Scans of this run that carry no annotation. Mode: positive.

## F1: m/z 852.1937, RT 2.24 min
- MINOR (below 15%): 116.0707, 118.0867, 168.0683, 171.0636, 203.1536, 229.1569, 230.1625, 232.1735, 233.1511, 274.0967, 343.6932, 367.1497, 441.2013, 621.9590, 623.0365
- INTERMEDIATE (15-50%): 86.0986, 622.0423
- DOMINANT (above 50% of base peak): 231.1691

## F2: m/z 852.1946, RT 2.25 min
- MINOR (below 15%): 138.0521, 186.0716, 186.1666, 204.0840, 213.1472, 229.1566, 232.1727, 233.1329, 235.1239, 253.1289, 274.0898, 621.8913, 623.0223
- INTERMEDIATE (15-50%): 86.0969, 622.0313
- DOMINANT (above 50% of base peak): 231.1688

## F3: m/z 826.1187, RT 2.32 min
- MINOR (below 15%): 146.0624, 189.0715, 206.1011, 623.0330, 624.0315
- INTERMEDIATE (15-50%): 205.0955
- DOMINANT (above 50% of base peak): 188.0704, 622.0299

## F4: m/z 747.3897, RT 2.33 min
- MINOR (below 15%): 129.1043, 185.1663, 188.0662, 203.1008, 205.0828, 263.1368, 297.1839, 389.1312, 517.2209, 536.2297, 601.2867, 729.3967
- INTERMEDIATE (15-50%): 213.1543, 262.1438, 300.1923, 448.1968, 535.2523
- DOMINANT (above 50% of base peak): 747.3904

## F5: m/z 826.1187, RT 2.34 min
- MINOR (below 15%): 146.0609, 159.0933, 189.0739, 206.0978, 623.0330, 624.0388
- INTERMEDIATE (15-50%): 205.0963
- DOMINANT (above 50% of base peak): 188.0704, 622.0299

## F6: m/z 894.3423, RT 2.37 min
- MINOR (below 15%): 179.0418, 204.0870, 205.0650, 205.0952, 208.0582, 212.1063, 234.1029, 261.1419, 274.0957, 316.1040, 367.1432, 377.1117, 384.1124, 401.0581, 416.2735, 573.2151, 703.2334
- DOMINANT (above 50% of base peak): 894.3461

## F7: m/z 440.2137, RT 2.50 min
- MINOR (below 15%): 129.0999, 167.0792, 276.1486
- INTERMEDIATE (15-50%): 171.1129, 177.0542, 187.1460, 199.1067, 227.1020, 228.1026, 258.1023, 267.1070, 355.1579, 356.1452, 396.1499, 424.1415
- DOMINANT (above 50% of base peak): 110.0721, 143.1176, 217.1163

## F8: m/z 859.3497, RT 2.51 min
- MINOR (below 15%): 145.0497, 168.0644, 186.0757, 205.0901, 292.0997, 325.1143, 367.1343, 454.2190, 532.2535, 705.3351, 852.2743
- INTERMEDIATE (15-50%): 163.0581, 173.0916, 274.0919, 366.1384, 528.1857, 704.3423
- DOMINANT (above 50% of base peak): 204.0847

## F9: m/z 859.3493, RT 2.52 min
- MINOR (below 15%): 145.0486, 168.0629, 186.0752, 274.0914, 274.1394, 325.1075, 367.1456, 501.2586, 528.1859, 529.1910, 532.2607, 690.2437, 705.3341
- INTERMEDIATE (15-50%): 173.0907, 366.1361, 704.3441
- DOMINANT (above 50% of base peak): 163.0591, 204.0853

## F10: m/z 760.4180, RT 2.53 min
- MINOR (below 15%): 138.0567, 155.0771, 186.0752, 201.0874, 226.1134, 244.1302, 258.1080, 301.1864, 329.1455, 366.1443, 373.1684, 388.2554, 588.3314, 614.3116
- INTERMEDIATE (15-50%): 173.0923, 204.0852, 501.2299
- DOMINANT (above 50% of base peak): 760.4219

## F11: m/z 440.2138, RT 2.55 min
- MINOR (below 15%): 162.1015, 218.1191, 235.1175, 355.1621, 378.1392
- INTERMEDIATE (15-50%): 171.1109, 199.1067, 221.1020, 227.0993, 239.1105, 267.1082, 354.1776, 356.1423, 396.1485, 424.1439
- DOMINANT (above 50% of base peak): 110.0709, 143.1170, 217.1183

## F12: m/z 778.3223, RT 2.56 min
- MINOR (below 15%): 145.0473, 168.0651, 186.0737, 205.0880, 206.0912, 274.1341, 329.1812, 501.2687, 528.1826, 532.2594, 705.3406, 775.3893, 776.4081
- INTERMEDIATE (15-50%): 163.0587, 173.0921, 366.1366, 704.3457
- DOMINANT (above 50% of base peak): 204.0860

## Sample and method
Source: Mus musculus
Acquired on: maXis
Preparation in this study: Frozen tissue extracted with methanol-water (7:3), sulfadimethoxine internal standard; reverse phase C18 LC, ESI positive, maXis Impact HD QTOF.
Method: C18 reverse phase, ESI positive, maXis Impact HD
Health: healthy
Treatment: gavage of Tyrosocholic acid
Extract: methanol-water (7:3)
Material: ileum
Background: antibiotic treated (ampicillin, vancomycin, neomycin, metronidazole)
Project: Antibiotic Mice All Tissue
Keywords: Antibiotics, Bile Acids, Mice tissue
